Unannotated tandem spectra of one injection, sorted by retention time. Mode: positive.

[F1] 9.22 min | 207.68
m/e | intensity
104.38 | 999
118.34 | 456
119.25 | 252
191.28 | 243
163.19 | 178
137.20 | 140
132.20 | 140
175.16 | 121
139.23 | 113
133.44 | 77
177.07 | 72
149.27 | 55
122.35 | 42
179.47 | 40
148.42 | 33
180.17 | 32
164.19 | 32
134.32 | 31
123.40 | 29
120.27 | 29
176.37 | 22

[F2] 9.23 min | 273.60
m/e | intensity
156.10 | 999
191.13 | 280
192.11 | 229
214.87 | 203
140.27 | 157
160.32 | 144
238.49 | 141
184.26 | 135
239.24 | 107
153.12 | 98
185.74 | 85
142.28 | 80
229.25 | 74
256.16 | 71
187.18 | 58
217.18 | 58
190.45 | 56
113.51 | 55
200.18 | 40
228.11 | 40
106.24 | 37
212.63 | 37
237.22 | 27
141.34 | 27
199.15 | 26
202.15 | 20

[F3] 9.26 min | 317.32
m/e | intensity
156.18 | 999
234.77 | 719
204.22 | 519
175.85 | 311
167.04 | 284
184.34 | 267
127.09 | 265
298.48 | 249
203.54 | 233
158.28 | 199
218.80 | 182
285.43 | 180
170.14 | 157
200.05 | 137
183.20 | 127
258.11 | 124
235.56 | 119
144.23 | 117
129.20 | 106
271.95 | 102
243.09 | 94
271.16 | 90
141.29 | 89
228.36 | 88
118.22 | 88
259.12 | 86
231.99 | 85
151.89 | 84

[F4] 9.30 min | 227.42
m/e | intensity
139.18 | 999
127.21 | 754
84.22 | 510
143.19 | 449
141.28 | 171
155.21 | 59
82.28 | 56
210.29 | 46
153.28 | 42
96.27 | 35
140.41 | 32

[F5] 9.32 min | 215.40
m/e | intensity
141.19 | 999
127.17 | 914
84.20 | 894
129.22 | 465
198.26 | 450
142.25 | 60
128.24 | 43
146.17 | 42
112.26 | 41
199.29 | 35
85.33 | 29
130.34 | 20

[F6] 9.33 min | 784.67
m/e | intensity
724.34 | 999
725.45 | 434
600.49 | 177
726.53 | 72
601.42 | 51
599.41 | 39
578.48 | 23

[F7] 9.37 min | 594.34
m/e | intensity
535.31 | 999
550.40 | 485
509.17 | 407
378.19 | 385
375.37 | 254
433.15 | 253
421.18 | 251
545.82 | 244
481.28 | 238
551.59 | 233
575.67 | 225
349.44 | 187
495.71 | 164
536.16 | 148
547.21 | 119
334.23 | 118
431.12 | 105
458.69 | 105
180.21 | 100
548.42 | 97
430.06 | 74
257.24 | 74
482.39 | 58
461.26 | 57
465.30 | 48
223.16 | 43

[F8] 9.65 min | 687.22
m/e | intensity
627.33 | 999
629.51 | 907
628.35 | 354
653.60 | 301
655.64 | 266
668.24 | 259
505.25 | 207
408.17 | 201
409.37 | 191
368.18 | 174
615.41 | 174
529.21 | 160
413.48 | 154
604.70 | 147
407.36 | 143
588.51 | 141
609.81 | 134
423.31 | 111
501.54 | 109
567.03 | 108
521.66 | 106
351.53 | 106
541.43 | 104
529.85 | 102
291.08 | 101
523.46 | 100
435.48 | 97
606.58 | 97

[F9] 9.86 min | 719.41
m/e | intensity
441.39 | 999
301.26 | 249
661.47 | 100
617.56 | 71
548.30 | 67
294.33 | 65
438.16 | 58
535.27 | 43
688.57 | 39
635.78 | 35
477.51 | 34
573.57 | 31
595.45 | 30
658.83 | 26
588.24 | 26
563.60 | 21
620.15 | 21
592.70 | 21

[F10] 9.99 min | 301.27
m/e | intensity
245.05 | 999
219.10 | 592
241.12 | 232
240.28 | 146
239.34 | 112
246.03 | 107
188.13 | 102
151.15 | 100
282.41 | 99
137.18 | 93
171.14 | 57
212.10 | 56
191.08 | 53
220.37 | 48
284.68 | 44
200.21 | 38
229.22 | 33
242.38 | 32
140.33 | 30
133.21 | 28
202.02 | 27
183.47 | 25
148.24 | 22
213.16 | 21

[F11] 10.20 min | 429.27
m/e | intensity
311.44 | 999
309.13 | 277
312.60 | 191
228.37 | 187
272.43 | 161
249.24 | 143
271.34 | 142
411.69 | 132
339.38 | 96
151.01 | 90
371.40 | 67
369.22 | 63
370.60 | 63
329.57 | 57
317.38 | 54
187.20 | 53
297.29 | 53
396.30 | 43
169.15 | 42
248.24 | 41
261.32 | 41
351.29 | 39
157.94 | 34
255.25 | 33
149.31 | 32
386.13 | 28

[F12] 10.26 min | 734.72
m/e | intensity
455.41 | 999
703.40 | 695
642.55 | 409
566.35 | 398
674.66 | 358
456.39 | 346
634.39 | 317
644.98 | 260
661.31 | 257
545.56 | 230
598.30 | 213
560.44 | 211
673.61 | 189
704.05 | 183
659.45 | 145
473.05 | 130
301.05 | 124
532.33 | 121
593.51 | 113
701.65 | 102
377.07 | 101
655.30 | 90
329.07 | 78
591.74 | 53
635.37 | 53
686.54 | 45
574.08 | 37
375.05 | 33

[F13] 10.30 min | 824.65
m/e | intensity
765.37 | 999
764.46 | 252
766.62 | 224
766.01 | 127
568.31 | 69
564.45 | 63
482.36 | 56
539.32 | 52
756.37 | 50
413.06 | 41
587.47 | 38
425.86 | 35
522.22 | 33
515.14 | 29
641.51 | 26
545.25 | 25
664.13 | 23
581.40 | 22

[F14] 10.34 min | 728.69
m/e | intensity
669.22 | 999
670.20 | 259
664.04 | 122
545.41 | 98
523.26 | 87
629.91 | 75
670.86 | 54

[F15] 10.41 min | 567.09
m/e | intensity
301.19 | 999
507.56 | 271
289.32 | 136
525.25 | 84
535.32 | 60
493.47 | 53
350.99 | 45
506.80 | 40
549.66 | 36
521.12 | 34
441.48 | 32
394.12 | 32
522.31 | 29
479.44 | 29
453.44 | 28
409.23 | 27
298.22 | 27
495.35 | 26
426.13 | 21

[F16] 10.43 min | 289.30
m/e | intensity
233.21 | 999
230.13 | 486
212.05 | 484
140.39 | 392
271.85 | 301
258.16 | 218
239.15 | 185
122.43 | 182
201.02 | 170
180.11 | 166
168.09 | 140
208.13 | 115
259.49 | 114
205.52 | 105
206.21 | 96
184.92 | 82
128.31 | 80
162.25 | 72
171.22 | 67
176.65 | 58
206.98 | 58
121.00 | 52
168.77 | 44
123.83 | 37

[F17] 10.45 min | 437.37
m/e | intensity
405.38 | 999
282.89 | 408
391.51 | 364
337.09 | 316
380.39 | 284
355.40 | 278
334.23 | 268
354.16 | 250
309.98 | 218
207.35 | 216
356.02 | 204
407.42 | 203
377.11 | 188
376.46 | 187
419.32 | 180
350.72 | 171
221.18 | 167
263.27 | 163
379.43 | 158
341.04 | 152
249.99 | 130
158.34 | 114
142.20 | 112
322.31 | 99
219.24 | 84
286.88 | 76
420.28 | 69
296.20 | 68

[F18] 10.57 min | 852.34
m/e | intensity
770.54 | 999
769.81 | 325
754.36 | 257
783.48 | 196
792.55 | 187
791.67 | 125
784.61 | 122
793.48 | 104
782.48 | 101
768.80 | 59
794.15 | 46
778.56 | 43
524.49 | 38
753.76 | 35
790.75 | 34
776.86 | 33
806.63 | 33
688.28 | 27
764.75 | 24
555.80 | 22
794.76 | 21

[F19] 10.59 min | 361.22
m/e | intensity
268.39 | 999
301.10 | 370
324.65 | 241
271.33 | 223
279.26 | 223
342.73 | 186
207.18 | 178
263.27 | 165
270.57 | 154
194.34 | 138
343.45 | 133
258.34 | 127
166.21 | 116
249.39 | 114
210.13 | 106
313.49 | 103
231.39 | 88
278.35 | 88
269.37 | 87
202.26 | 84
286.44 | 83
112.42 | 77
197.11 | 77
329.06 | 76
225.12 | 75
259.33 | 73
292.95 | 64
304.19 | 64

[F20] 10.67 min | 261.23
m/e | intensity
104.16 | 999
180.10 | 303
243.30 | 239
218.10 | 205
227.29 | 185
202.19 | 165
145.31 | 127
204.15 | 96
118.20 | 83
142.32 | 71
135.12 | 70
172.10 | 65
241.88 | 62
104.77 | 48
193.35 | 46
144.12 | 40
128.33 | 35
208.29 | 34
98.26 | 29
154.21 | 26

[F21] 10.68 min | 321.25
m/e | intensity
245.88 | 999
184.18 | 789
160.27 | 738
261.08 | 727
204.39 | 553
302.80 | 455
276.46 | 375
228.29 | 368
277.09 | 349
203.19 | 313
240.25 | 300
263.23 | 297
289.78 | 210
207.16 | 208
304.38 | 206
129.36 | 206
167.32 | 193
288.18 | 193
141.13 | 192
292.24 | 163
211.06 | 152
156.00 | 149
303.57 | 141
212.46 | 137
97.52 | 126
259.25 | 118
123.16 | 108
175.07 | 105

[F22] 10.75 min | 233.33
m/e | intensity
85.20 | 999
173.18 | 941
173.96 | 457
118.14 | 256
152.22 | 198
144.16 | 137
199.43 | 121
215.32 | 113
151.31 | 89
161.19 | 81
154.66 | 73
143.07 | 61
165.01 | 55
158.06 | 55
149.95 | 52
175.31 | 50
120.10 | 42
98.24 | 42
216.26 | 38
200.24 | 33

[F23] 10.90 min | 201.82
m/e | intensity
143.09 | 999
142.03 | 479
141.04 | 370
158.19 | 35

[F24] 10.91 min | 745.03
m/e | intensity
685.40 | 999
686.45 | 363
684.73 | 191
683.88 | 59
560.93 | 31
662.25 | 23

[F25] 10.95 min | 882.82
m/e | intensity
799.47 | 999
800.43 | 599
783.48 | 498
798.53 | 498
770.50 | 411
801.41 | 178
771.60 | 151
797.72 | 137
754.67 | 134
784.54 | 126
756.68 | 119
782.74 | 93
825.61 | 87
755.66 | 87
808.42 | 76
754.01 | 75
822.61 | 58
758.31 | 56
794.51 | 55
807.21 | 50
824.48 | 49
737.18 | 43
570.89 | 37
769.27 | 37
481.61 | 31
734.37 | 31
835.13 | 30
749.68 | 28

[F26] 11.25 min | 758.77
m/e | intensity
698.36 | 999
699.43 | 268
574.40 | 207
697.34 | 129
713.96 | 38
575.51 | 37
552.61 | 30
700.49 | 27
531.35 | 24
558.25 | 24
727.72 | 21
606.20 | 20

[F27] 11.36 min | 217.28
m/e | intensity
142.21 | 999
199.31 | 796
128.17 | 769
127.17 | 726
84.21 | 617
85.24 | 452
129.28 | 440
130.36 | 257
141.40 | 207
144.14 | 114
143.37 | 94
172.00 | 86
201.47 | 81
185.16 | 79
146.43 | 78
159.32 | 70
135.35 | 65
136.10 | 46
140.39 | 42
174.34 | 41
86.30 | 40
115.37 | 38
157.07 | 36
188.20 | 33
154.16 | 25

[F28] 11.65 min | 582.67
m/e | intensity
549.40 | 999
411.14 | 624
523.20 | 558
469.25 | 371
563.34 | 369
520.68 | 343
538.22 | 291
499.56 | 283
564.33 | 274
509.12 | 225
551.26 | 217
441.38 | 204
550.33 | 190
412.14 | 181
423.58 | 174
199.22 | 169
331.12 | 163
521.52 | 159
302.25 | 158
492.39 | 153
505.54 | 146
477.47 | 143
481.09 | 140
437.50 | 138
512.48 | 128
506.49 | 125
539.29 | 124
375.31 | 120

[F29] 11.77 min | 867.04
m/e | intensity
783.52 | 999
784.58 | 389
754.48 | 329
755.52 | 221
782.51 | 212
799.40 | 204
798.53 | 191
797.74 | 149
756.53 | 125
807.53 | 121
768.45 | 106
808.80 | 98
785.56 | 81
726.58 | 68
767.51 | 67
806.45 | 62
809.52 | 59
779.41 | 54
792.83 | 54
750.00 | 53
766.35 | 50
770.34 | 44
865.49 | 43
820.58 | 43
866.91 | 37
805.31 | 30
730.20 | 30
393.23 | 30

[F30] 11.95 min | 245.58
m/e | intensity
187.22 | 999
104.23 | 561
85.24 | 489
140.33 | 362
201.08 | 269
202.40 | 249
169.87 | 248
162.17 | 209
157.26 | 181
158.15 | 170
227.38 | 145
156.28 | 140
118.13 | 134
112.06 | 105
173.03 | 96
213.45 | 79
214.24 | 72
190.00 | 68
164.29 | 63
155.24 | 43
195.41 | 43

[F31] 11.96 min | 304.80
m/e | intensity
212.22 | 999
215.15 | 532
140.26 | 338
273.29 | 255
192.25 | 240
246.30 | 194
213.30 | 150
91.31 | 136
136.48 | 117
187.98 | 96
104.12 | 88
242.25 | 78
142.03 | 71
261.13 | 58
119.42 | 56
257.48 | 52
272.07 | 49
118.27 | 44
230.34 | 42
205.64 | 41
236.50 | 39
161.41 | 37
155.90 | 35
204.92 | 33
259.99 | 31
234.13 | 31
207.06 | 31
182.10 | 30

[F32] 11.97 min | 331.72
m/e | intensity
240.27 | 999
273.06 | 123
271.06 | 109
173.01 | 67
214.07 | 67
215.20 | 66
136.09 | 64
313.42 | 64
200.17 | 52
243.20 | 51
140.14 | 51
300.11 | 48
156.06 | 39
314.49 | 39
212.49 | 36
274.28 | 34
130.28 | 27
174.41 | 27
290.33 | 27
312.81 | 26
242.20 | 26
192.15 | 26
144.15 | 25
147.23 | 24
175.97 | 23
119.42 | 23

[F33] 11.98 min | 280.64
m/e | intensity
221.13 | 999
104.30 | 663
198.19 | 169
205.35 | 138
222.15 | 129
105.41 | 67
223.22 | 57
163.27 | 53
193.20 | 48
141.25 | 45
184.18 | 32
191.23 | 31
206.32 | 26
262.15 | 26
127.25 | 22
208.26 | 21
84.33 | 21

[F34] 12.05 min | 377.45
m/e | intensity
296.09 | 999
319.35 | 814
329.76 | 683
287.21 | 404
277.49 | 331
287.88 | 294
317.90 | 293
344.04 | 291
302.39 | 279
231.96 | 234
184.13 | 200
262.25 | 193
332.34 | 176
230.05 | 165
217.09 | 162
377.37 | 155
286.33 | 154
177.20 | 151
198.89 | 149
215.28 | 137
328.41 | 126
213.24 | 118
271.33 | 116
294.35 | 110
315.10 | 107
204.21 | 105
358.39 | 100
224.87 | 99

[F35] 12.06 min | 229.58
m/e | intensity
140.20 | 999
170.39 | 300
128.24 | 189
154.18 | 181
212.33 | 128
161.28 | 127
142.13 | 114
199.29 | 92
144.39 | 83
141.27 | 82
143.22 | 68
213.31 | 67
158.38 | 66
85.27 | 47
155.13 | 46
148.30 | 44
198.35 | 44
167.03 | 40
102.08 | 39
168.15 | 35
147.16 | 32
159.23 | 31
84.38 | 30
193.20 | 27
156.03 | 22

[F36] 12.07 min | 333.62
m/e | intensity
240.29 | 999
140.12 | 166
241.35 | 129
183.13 | 118
182.49 | 50
184.19 | 48
212.31 | 38
215.22 | 37
301.14 | 36
258.22 | 36
247.35 | 36
242.19 | 29
296.47 | 29
216.26 | 28
198.02 | 27
185.32 | 25
314.97 | 25
291.18 | 22
260.42 | 21
250.32 | 21

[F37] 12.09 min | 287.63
m/e | intensity
156.17 | 999
127.12 | 600
228.14 | 507
213.16 | 484
140.24 | 458
204.78 | 359
268.26 | 359
269.41 | 335
154.14 | 323
227.39 | 300
229.17 | 179
123.24 | 168
215.20 | 144
158.33 | 143
243.32 | 142
241.45 | 126
154.98 | 122
270.24 | 115
186.00 | 109
187.56 | 95
242.24 | 95
257.29 | 89
219.05 | 88
254.45 | 88
141.22 | 82
197.15 | 81
206.37 | 81
183.14 | 72

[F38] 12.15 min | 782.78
m/e | intensity
723.45 | 999
724.45 | 320
599.50 | 267
722.49 | 146
600.53 | 128
577.58 | 36
598.69 | 29
721.69 | 24

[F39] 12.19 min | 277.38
m/e | intensity
160.25 | 999
234.09 | 119
260.32 | 101
162.30 | 97
177.12 | 73
118.35 | 69
259.26 | 56
206.53 | 49
218.27 | 45
148.48 | 44
119.47 | 40
132.12 | 32
158.08 | 32
114.25 | 23
122.06 | 23
217.39 | 23

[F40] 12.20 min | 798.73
m/e | intensity
739.41 | 999
740.48 | 347
738.71 | 140
615.46 | 37
737.53 | 23

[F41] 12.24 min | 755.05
m/e | intensity
695.41 | 999
696.40 | 311
571.37 | 198
572.30 | 77
549.38 | 38
656.07 | 27
441.41 | 22
591.03 | 22
315.29 | 22

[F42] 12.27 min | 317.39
m/e | intensity
156.18 | 999
200.51 | 503
204.08 | 463
226.17 | 438
166.20 | 296
199.64 | 244
140.13 | 197
227.74 | 175
259.05 | 159
284.97 | 155
272.28 | 152
164.28 | 147
112.71 | 146
159.18 | 126
271.47 | 118
160.49 | 115
235.20 | 109
118.12 | 105
167.15 | 105
261.35 | 103
190.47 | 100
215.22 | 93
212.82 | 91
158.17 | 78
216.35 | 77
120.07 | 72
245.19 | 69
205.13 | 67

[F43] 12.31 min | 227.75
m/e | intensity
139.24 | 999
127.23 | 802
84.20 | 560
143.30 | 389
141.35 | 160
140.43 | 76
96.28 | 56
144.24 | 52
128.30 | 48
82.12 | 46
85.25 | 43
210.26 | 43
153.28 | 37
168.13 | 28
142.17 | 22
167.33 | 20

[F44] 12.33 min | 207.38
m/e | intensity
104.23 | 999
118.27 | 592
119.22 | 248
139.45 | 238
122.82 | 175
190.17 | 175
165.96 | 142
134.06 | 123
132.18 | 104
135.29 | 102
140.23 | 94
137.25 | 80
126.16 | 71
147.12 | 70
112.29 | 63
177.03 | 47
120.37 | 44
191.10 | 42
72.30 | 34
150.04 | 32
174.30 | 29
176.02 | 28
175.05 | 27

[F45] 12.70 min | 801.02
m/e | intensity
740.46 | 999
741.38 | 821
739.71 | 308
742.42 | 280
616.53 | 86
688.35 | 69
379.15 | 62
619.74 | 37
545.82 | 28
598.28 | 27
665.61 | 22
617.77 | 22
711.11 | 22
479.20 | 21

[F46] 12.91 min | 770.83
m/e | intensity
711.48 | 999
712.50 | 387
710.58 | 235
587.39 | 95
641.85 | 26
689.23 | 23

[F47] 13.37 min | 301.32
m/e | intensity
140.10 | 999
188.23 | 115
240.30 | 105
241.25 | 102
144.29 | 100
218.06 | 73
243.22 | 62
184.35 | 58
219.11 | 54
255.26 | 54
188.90 | 49
215.41 | 47
170.23 | 46
125.06 | 37
143.69 | 36
256.32 | 32
283.49 | 31
272.17 | 30
225.47 | 29
213.16 | 27
269.12 | 27
228.36 | 27
156.15 | 26
231.18 | 26
226.24 | 25
197.05 | 23
266.37 | 22

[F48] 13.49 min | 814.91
m/e | intensity
755.41 | 999
756.49 | 759
754.33 | 409
757.59 | 220
631.66 | 154
528.45 | 140
795.97 | 83
586.20 | 82
587.81 | 77
597.21 | 58
770.48 | 47
529.42 | 45
632.38 | 43
769.26 | 40
715.44 | 37
602.00 | 36
772.76 | 34
728.57 | 30

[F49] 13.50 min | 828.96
m/e | intensity
768.61 | 999
769.51 | 725
770.32 | 450
767.87 | 320
771.52 | 199
745.56 | 166
755.54 | 152
544.30 | 150
754.54 | 131
785.42 | 129
741.41 | 121
645.54 | 90
646.36 | 74
572.33 | 69
524.46 | 64
753.77 | 57
778.56 | 56
700.87 | 55
644.68 | 51
716.68 | 50
711.49 | 48
545.50 | 46
746.29 | 46
655.88 | 38
573.14 | 37
784.11 | 34
760.06 | 34
463.20 | 33

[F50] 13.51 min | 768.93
m/e | intensity
709.44 | 999
710.51 | 289
708.12 | 167
725.85 | 80
468.88 | 54
583.84 | 50
643.52 | 45
585.32 | 45
626.18 | 44
635.87 | 42
563.41 | 39
655.89 | 27
685.88 | 25
751.47 | 24
655.13 | 24
658.02 | 23
695.82 | 22
671.08 | 22
485.40 | 22
691.83 | 22
669.04 | 21
686.96 | 20

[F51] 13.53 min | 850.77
m/e | intensity
782.57 | 999
783.51 | 875
790.45 | 848
781.89 | 494
789.71 | 475
768.73 | 399
621.41 | 367
791.48 | 305
666.54 | 300
792.53 | 289
731.54 | 283
776.89 | 132
773.62 | 125
752.65 | 120
774.58 | 116
733.76 | 109
688.30 | 85
761.15 | 84
764.56 | 81
737.88 | 79
762.92 | 78
667.36 | 74
723.44 | 67
630.38 | 64
668.00 | 60
754.72 | 55
809.56 | 55
661.15 | 55

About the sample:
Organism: Mus musculus
MS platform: LTQ FT
Sample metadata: material: spinal cord tissue section
Study: mouse embryo tissue section nanoDESI data dependent collection
